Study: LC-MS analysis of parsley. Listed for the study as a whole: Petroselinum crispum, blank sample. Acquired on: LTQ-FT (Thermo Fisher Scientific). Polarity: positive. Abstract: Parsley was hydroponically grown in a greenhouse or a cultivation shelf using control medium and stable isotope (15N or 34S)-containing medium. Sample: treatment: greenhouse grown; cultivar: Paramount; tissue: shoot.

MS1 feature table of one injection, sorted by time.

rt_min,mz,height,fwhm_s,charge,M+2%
83.24,649.9814,3.2e4,8,-,-
83.24,614.7415,2.8e4,35,-,-
83.24,750.2057,2.8e4,37,-,-
83.27,745.4680,1.2e5,15,1,15
83.27,422.2538,4.4e4,21,1,-
83.27,765.4341,2.9e4,23,1,37
83.30,762.4943,8.0e4,19,1,14
83.30,411.1932,7.5e4,21,1,-
83.30,387.2166,6.3e4,25,1,-
83.30,886.5446,5.4e4,15,1,14
83.30,526.1836,4.3e4,17,-,-
83.30,393.2037,4.2e4,27,1,-
83.30,581.5737,4.1e4,9,-,-
83.30,427.2091,3.4e4,25,1,-
83.30,480.4324,3.0e4,13,-,-
83.30,736.6563,2.8e4,9,-,-
83.33,223.0965,6.9e4,17,1,6
83.36,826.5227,1.4e5,15,1,12
83.49,907.5787,8.6e4,18,1,16
83.56,535.1963,3.5e4,20,-,-
83.90,433.2582,1.1e5,25,1,3
84.08,213.1483,3.1e4,15,1,-
84.22,213.1484,3.7e4,15,1,-
84.26,651.1551,6.7e4,13,1,8
84.46,357.2423,3.5e4,21,1,-
84.46,344.2298,3.4e4,6,-,-
84.71,714.4421,7.8e4,19,1,8
84.75,341.2110,2.8e4,23,1,22
85.56,814.5311,3.1e4,24,1,12
85.89,480.3083,5.8e4,36,1,-
85.96,746.4683,4.2e4,29,1,10
86.13,207.1015,6.5e4,19,1,-
86.20,534.3633,1.2e5,20,1,-
86.20,302.1101,2.9e4,8,-,-
86.23,499.3264,3.0e4,22,1,-
86.27,249.2042,3.1e4,24,1,-
86.30,207.1016,3.4e4,10,-,-
86.46,233.0444,5.0e4,20,1,-
86.50,618.2330,1.4e5,20,1,7
86.50,318.1335,8.1e4,24,1,-
86.50,601.2070,6.0e4,16,1,7
86.66,651.1553,6.3e4,10,1,5
86.90,991.6730,6.8e4,22,1,16
86.90,496.3295,5.1e4,30,1,-
87.13,522.2827,3.2e4,49,-,-
87.20,622.3466,3.5e4,20,1,-
87.24,271.0919,2.8e4,12,-,-
87.34,203.0330,7.1e4,16,1,-
87.37,203.0338,1.2e5,25,1,-
87.37,650.0319,2.8e4,29,-,-
87.40,558.2120,3.3e4,23,1,-
87.40,581.6109,2.8e4,33,-,-
87.46,203.0340,1.3e5,9,1,-
87.46,695.2035,3.4e4,19,2,-
87.55,581.6227,3.3e4,29,-,-
87.55,650.0444,3.0e4,14,-,-
87.55,526.2310,2.8e4,17,-,-
87.65,284.2008,6.6e4,24,1,-
87.65,485.3412,4.9e4,16,1,-
87.75,522.3553,9.3e4,27,1,5
87.82,578.3206,8.4e4,21,1,21
88.24,651.1554,6.8e4,13,1,-
88.42,357.2423,7.7e4,19,1,3
88.50,436.2329,5.9e4,21,1,-
88.50,419.2064,3.5e4,19,1,-
88.50,401.1957,3.0e4,19,1,-
89.14,490.2680,1.2e5,22,1,9
89.32,658.4161,4.9e4,27,1,7
89.36,277.1433,1.4e5,22,1,-
89.44,548.3103,2.9e4,20,1,10
89.69,522.3553,1.2e5,42,1,4
89.95,446.2420,7.0e4,20,1,10
90.16,504.2840,3.1e4,22,1,11
90.38,510.3636,3.3e4,22,1,-
90.78,235.1692,5.5e4,15,-,-
90.88,373.1775,3.8e4,22,1,-
90.92,235.1693,5.5e4,17,1,-
90.92,357.2035,3.5e4,24,1,-
91.10,634.4081,2.8e4,26,1,-
91.17,726.4422,8.7e4,20,1,8
91.51,327.2713,2.8e4,51,-,-
91.62,618.4279,6.6e4,20,1,8
91.66,601.4255,3.4e4,20,1,11
91.92,888.5313,1.3e5,51,1,14
91.92,853.4944,3.3e4,51,1,14
92.43,414.2097,3.6e4,24,1,-
92.51,684.4319,5.1e4,22,1,9
93.89,398.1962,6.2e4,22,1,-
94.00,618.4288,3.3e4,31,1,14
94.11,730.4739,1.1e5,31,1,9
94.11,695.4370,3.2e4,35,1,-
94.15,635.4310,4.1e4,54,1,9
94.15,617.4203,3.7e4,54,-,-
94.51,279.1591,4.4e4,24,1,-
94.51,468.2382,4.2e4,24,1,-
94.54,351.1591,2.9e4,22,1,-
94.72,421.2010,4.2e4,28,1,-
95.23,700.4545,8.6e4,39,-,-
95.23,704.4069,3.7e4,43,1,-
95.23,716.4587,2.8e4,39,1,-
95.27,719.3774,8.4e4,43,1,8
95.27,698.4255,4.5e4,39,1,11
95.34,501.3578,1.0e5,28,1,4
95.34,703.4034,9.8e4,41,-,-
95.48,651.1561,4.9e4,13,1,11
95.84,693.4214,9.3e4,23,1,8
95.91,618.4284,9.3e4,8,1,8
95.98,353.2111,1.2e5,21,1,-
95.98,763.4184,7.8e4,21,1,12
95.98,409.1776,6.3e4,23,1,7
96.86,699.4514,2.9e4,37,-,-
96.97,327.2714,3.2e4,185,-,-
97.23,754.4743,2.9e4,42,1,-
97.26,826.4841,3.4e4,22,1,13
97.63,782.4575,1.4e5,20,1,6
97.63,662.4402,2.9e4,33,1,-
97.66,473.3628,5.0e4,22,1,4
97.74,864.5269,6.8e4,20,1,15
98.00,721.4049,4.0e4,22,1,6
98.00,759.3611,3.7e4,22,1,15
98.21,403.2329,6.7e4,19,1,-
98.35,715.3346,5.7e4,21,1,14
98.35,864.5268,5.7e4,21,1,16
98.35,677.3788,5.5e4,21,1,9
98.35,694.3825,3.4e4,23,1,-
98.39,796.5216,7.7e4,19,1,-
98.56,409.2739,3.9e4,25,1,-
98.67,633.3527,6.2e4,23,-,-
98.67,671.3086,5.8e4,19,1,18
98.67,655.3346,2.8e4,21,1,11
98.98,616.4146,2.9e4,11,-,-
99.02,627.2826,8.2e4,20,1,14
99.02,611.3083,4.9e4,20,1,10
99.05,589.3264,6.5e4,22,-,-
99.38,576.3423,7.1e4,19,1,-
99.38,365.1993,4.5e4,23,-,-
99.41,794.5069,4.8e4,19,1,14
99.45,601.4172,3.5e4,58,-,-
99.45,820.5590,3.2e4,25,1,-
99.54,519.2963,5.9e4,22,-,-
99.63,299.2007,5.9e4,25,-,-
99.69,321.1730,9.5e4,13,1,-
99.69,518.2884,8.2e4,24,-,-
99.69,581.3998,7.8e4,66,-,-
99.72,532.3160,1.4e5,21,1,8
99.72,299.2008,5.9e4,21,-,-
99.72,546.3318,3.9e4,21,1,-
99.72,483.2631,2.9e4,22,1,-
99.76,524.2536,3.2e4,21,-,-
99.82,582.4031,3.2e4,59,-,-
100.07,277.1467,7.7e4,18,1,-
100.07,367.1969,6.0e4,18,1,21
100.11,938.5639,1.3e5,38,1,-
100.11,475.2723,1.2e5,19,1,14
100.11,566.3120,8.9e4,15,1,-
100.11,502.3053,6.3e4,16,1,15
100.11,712.4643,4.6e4,18,1,-
100.11,480.2278,2.9e4,19,1,26
100.11,558.3313,2.7e4,18,-,-
100.14,581.5912,3.6e4,10,-,-
100.14,650.0110,3.4e4,13,-,-
100.14,526.2033,3.3e4,19,-,-
100.17,583.4152,4.2e4,15,1,-
100.17,600.4207,3.7e4,13,1,-
100.17,299.2007,3.5e4,20,-,-
100.20,323.1706,1.4e5,11,1,-
100.20,431.2470,1.2e5,15,1,16
100.20,581.5731,3.3e4,15,-,-
100.20,430.2398,3.3e4,13,-,-
100.20,526.1861,3.2e4,9,-,-
100.20,649.9968,3.0e4,13,-,-
100.23,451.1768,1.2e5,13,1,15
100.23,444.2631,8.1e4,11,1,-
100.23,458.2790,3.8e4,13,-,-
100.23,436.2023,3.0e4,13,-,-
100.26,758.5062,5.9e4,20,1,18
100.33,970.6119,2.8e4,21,1,-
100.36,1016.6054,6.2e4,13,1,29
100.36,651.1565,5.1e4,42,1,-
100.40,526.1962,3.0e4,18,-,-
100.40,728.5232,2.8e4,59,-,-
100.43,562.3265,3.6e4,15,-,-
100.50,618.4288,8.9e4,13,1,9
100.50,581.6014,4.1e4,25,-,-
100.50,866.5483,3.3e4,26,1,23
100.50,650.0189,3.3e4,15,-,-
100.50,491.3160,2.8e4,32,1,-
100.54,720.5057,2.8e4,30,-,-
100.57,655.3981,4.4e4,40,1,-
100.61,299.2006,5.2e4,16,-,-
100.61,673.4321,3.4e4,18,1,-
100.61,650.0376,2.9e4,10,-,-
100.64,691.4428,6.1e4,18,1,-
100.64,731.4354,4.5e4,22,1,12
100.67,818.5431,5.6e4,16,1,-
100.67,747.4095,4.9e4,22,1,-
100.67,726.4543,3.8e4,22,1,-
100.70,600.4192,3.9e4,18,-,-
100.70,581.5935,3.8e4,34,-,-
100.74,299.2007,4.8e4,12,2,-
100.74,650.0507,3.0e4,20,-,-
100.77,949.4828,6.9e4,10,1,18
100.77,552.3328,4.1e4,12,1,-
100.84,650.0242,3.5e4,34,-,-
100.87,391.2845,1.3e5,25,-,-
100.87,721.4529,3.4e4,18,1,-
100.97,392.2880,3.6e4,25,-,-
100.97,595.2927,2.8e4,12,-,-
101.00,884.4883,8.8e4,14,1,14
101.00,889.4824,6.7e4,12,1,-
101.00,867.4995,6.0e4,14,1,-
101.07,580.3278,5.7e4,11,1,-
101.10,617.4211,7.1e4,11,-,-
101.19,823.4746,1.2e5,13,1,11
101.19,854.5162,4.4e4,9,1,-
101.19,581.6084,3.4e4,11,-,-
101.19,841.4379,3.3e4,13,1,-
101.22,840.4347,3.3e4,18,-,-
101.25,280.2637,5.2e4,11,1,-
101.31,650.0042,3.7e4,16,-,-
101.31,526.1976,3.7e4,18,-,-
101.31,690.6336,2.8e4,11,-,-
101.34,581.5796,3.8e4,12,-,-
101.34,728.5240,3.0e4,23,-,-
101.34,613.8871,2.9e4,9,-,-
101.34,736.6667,2.9e4,14,-,-
101.39,1381.2430,3.9e4,19,-,-
101.39,617.3576,3.5e4,11,-,-
101.39,1105.0015,3.0e4,25,-,-
101.42,810.4899,8.5e4,12,1,-
101.42,689.3977,6.8e4,11,1,-
101.42,581.5954,5.4e4,14,-,-
101.42,613.9066,4.2e4,12,-,-
101.42,863.5173,4.0e4,11,1,-
101.42,880.5336,3.5e4,11,1,-
101.42,690.6430,3.4e4,12,-,-
101.42,736.6836,3.4e4,7,-,-
101.42,850.0142,2.8e4,7,-,-
101.45,375.2687,6.7e4,12,1,-
101.45,205.1953,6.0e4,15,1,-
101.45,634.3933,3.0e4,14,2,-
101.45,849.5010,2.9e4,12,1,-
101.45,824.5066,2.7e4,11,1,-
101.51,618.4296,1.1e5,17,1,-
101.51,794.5070,9.9e4,10,1,104
101.51,581.6154,4.9e4,13,-,-
101.51,526.2249,4.7e4,20,-,-
101.51,480.4644,3.4e4,9,-,-
101.54,405.2066,3.3e4,14,-,-
101.54,337.3295,3.2e4,7,-,-
101.57,617.4214,4.8e4,14,-,-
101.57,650.0414,4.4e4,20,-,-
101.57,613.9279,3.5e4,24,-,-
101.59,745.4912,9.5e4,10,1,14
101.59,613.9195,4.1e4,20,-,-
101.59,690.6570,3.7e4,13,-,-
101.59,612.3805,3.1e4,17,2,-
101.62,583.4370,4.8e4,13,1,-
101.65,780.4808,7.8e4,10,1,-
101.65,805.4752,5.6e4,12,1,-
101.65,794.4591,4.8e4,12,1,-
101.65,822.4915,4.6e4,12,-,-
101.65,573.3316,4.4e4,10,-,-
101.65,599.4110,4.3e4,28,-,-
101.65,756.4384,3.2e4,10,1,-
101.65,526.2346,3.2e4,8,-,-
101.65,690.6669,2.9e4,16,-,-
101.68,836.5070,7.2e4,13,1,13
101.68,819.4911,6.3e4,13,1,-
101.68,550.3175,5.4e4,13,1,-
101.68,203.1791,4.6e4,14,-,-
101.68,613.9060,4.1e4,7,-,-
101.68,617.4215,2.8e4,10,-,-
101.73,581.6184,4.0e4,6,-,-
101.76,666.6053,1.4e5,19,1,10
101.76,393.2794,1.2e5,11,1,-
101.76,203.1796,5.7e4,11,-,-
101.76,705.5657,5.5e4,13,1,-
101.76,653.5737,4.4e4,16,-,-
101.76,392.2715,4.2e4,11,-,-
101.76,1286.1751,3.3e4,18,1,-
101.76,937.8659,3.1e4,19,1,-
101.76,590.3675,3.0e4,8,-,-
101.76,702.2154,2.9e4,16,1,-
101.78,581.5923,5.7e4,14,-,-
101.78,526.1970,5.2e4,16,-,-
101.81,602.3457,3.4e4,9,-,-
101.83,747.5250,8.9e4,26,1,-
101.83,480.4591,5.4e4,26,-,-
101.83,552.5258,4.3e4,26,-,-
101.86,792.4805,1.3e5,10,1,11
101.86,775.4651,1.1e5,10,1,-
101.86,711.4335,1.0e5,13,1,-
101.86,778.4650,8.9e4,10,1,-
101.86,761.4489,7.4e4,11,1,-
101.86,526.2160,7.3e4,8,-,-
101.86,650.0278,6.8e4,21,-,-
101.86,750.4332,5.7e4,11,1,-
101.86,993.7533,5.5e4,53,1,32
101.86,736.6941,5.1e4,14,-,-
101.86,708.4546,4.5e4,13,1,53
101.86,141.6878,4.3e4,8,-,-
101.86,674.4840,4.0e4,120,-,-
101.86,518.4639,3.4e4,120,-,-
101.86,708.3610,3.3e4,12,-,-
101.86,708.4722,3.1e4,13,1,-
101.86,708.4673,3.0e4,13,1,-
101.86,442.0252,3.0e4,6,-,-
101.86,749.4484,2.8e4,11,-,-
101.89,736.4540,1.1e5,11,1,-
101.89,581.6044,8.3e4,23,-,-
101.89,729.3248,8.1e4,13,1,13
101.89,650.0190,7.5e4,10,-,-
101.89,962.2464,7.1e4,121,-,-
101.89,613.9109,5.5e4,14,-,-
101.89,1381.2420,5.4e4,14,-,-
101.89,729.3010,4.9e4,13,1,-
101.89,529.3050,4.6e4,11,-,-
101.89,1105.0010,3.9e4,27,-,-
101.89,850.0203,3.7e4,32,-,-
101.89,560.7591,3.0e4,92,-,-
101.89,789.3072,3.0e4,14,-,-
101.89,1227.7805,2.7e4,29,-,-
101.92,664.4582,1.1e5,37,-,-
101.92,580.3283,3.8e4,10,1,-
101.92,913.6813,3.2e4,11,-,-
101.95,405.2068,3.1e4,10,-,-
101.95,480.4389,2.9e4,10,-,-
101.97,649.9943,4.4e4,7,-,-
101.97,613.8851,3.5e4,8,-,-
101.97,685.4376,2.8e4,13,-,-
102.00,694.4985,8.8e4,8,1,-
102.03,1118.6782,3.2e4,14,1,-
102.03,733.5094,2.9e4,24,-,-
102.07,526.2017,6.6e4,11,-,-
102.07,650.0093,6.1e4,25,-,-
102.07,480.4466,5.0e4,24,-,-
102.07,736.6712,4.6e4,11,-,-
102.07,613.8983,4.4e4,13,-,-
102.07,690.6323,4.3e4,16,-,-
102.07,552.5102,3.8e4,14,-,-
102.10,731.4392,1.4e5,8,1,-
102.10,667.4060,1.3e5,13,1,12
102.10,706.4069,8.1e4,10,1,-
102.10,581.5847,6.2e4,8,-,-
102.10,575.3295,6.1e4,11,-,-
102.10,705.4216,4.8e4,11,-,-
102.10,667.6816,3.1e4,13,-,-
102.10,442.0122,3.0e4,19,-,-
102.10,665.4264,2.8e4,11,-,-
102.13,734.4384,1.2e5,11,1,-
102.13,717.4230,1.1e5,10,1,-
102.13,685.3027,1.0e5,13,1,14
102.13,485.2787,7.5e4,10,1,-
102.13,685.2809,6.0e4,13,1,-
102.13,558.3162,4.4e4,10,-,-
102.13,557.3047,3.3e4,11,-,-
102.13,615.7929,3.0e4,106,-,-
102.13,661.1372,2.9e4,11,-,-
102.16,526.2118,8.2e4,28,-,-
102.16,650.0230,7.3e4,11,-,-
102.16,736.6853,5.5e4,22,-,-
102.16,690.6467,5.0e4,15,-,-
102.16,552.5206,4.7e4,34,-,-
102.16,796.4753,4.3e4,14,-,-
102.16,668.3867,3.9e4,14,-,-
102.16,442.0200,3.6e4,26,-,-
102.19,650.0589,6.0e4,15,-,-
102.19,744.5075,3.8e4,21,1,-
102.21,763.5201,4.6e4,8,-,-
102.21,480.4783,4.3e4,9,-,-
102.21,1074.6514,4.2e4,10,1,-
102.21,736.7235,4.0e4,6,-,-
102.21,780.5299,3.4e4,12,-,-
102.21,721.5097,3.1e4,11,-,-
102.21,665.4620,2.9e4,41,-,-
102.24,694.4987,9.6e4,8,1,-
102.24,708.5140,6.9e4,9,1,-
102.24,1342.9364,6.6e4,8,1,-
102.24,621.3274,3.0e4,15,-,-
102.26,778.5132,1.2e5,9,1,11
102.26,761.4870,4.6e4,12,1,-
102.26,124.0762,2.8e4,6,-,-
102.28,664.4589,1.3e5,33,-,-
102.28,514.2892,4.2e4,14,-,-
102.30,750.5248,8.1e4,45,1,-
102.30,964.8268,7.4e4,120,-,-
102.30,581.6094,6.7e4,26,-,-
102.30,561.1963,5.9e4,122,-,-
102.30,850.0258,3.2e4,24,-,-
102.30,1227.7981,2.8e4,23,-,-
102.30,620.3137,2.8e4,14,1,-
102.33,620.3994,5.4e4,14,1,20
102.33,480.4696,5.3e4,15,-,-
102.33,643.5892,5.1e4,51,-,-
102.33,513.2804,4.0e4,11,-,-
102.33,1122.3616,4.0e4,123,-,-
102.33,634.3659,3.8e4,11,-,-
102.33,1125.8740,3.4e4,123,-,-
102.33,617.5271,3.3e4,13,-,-
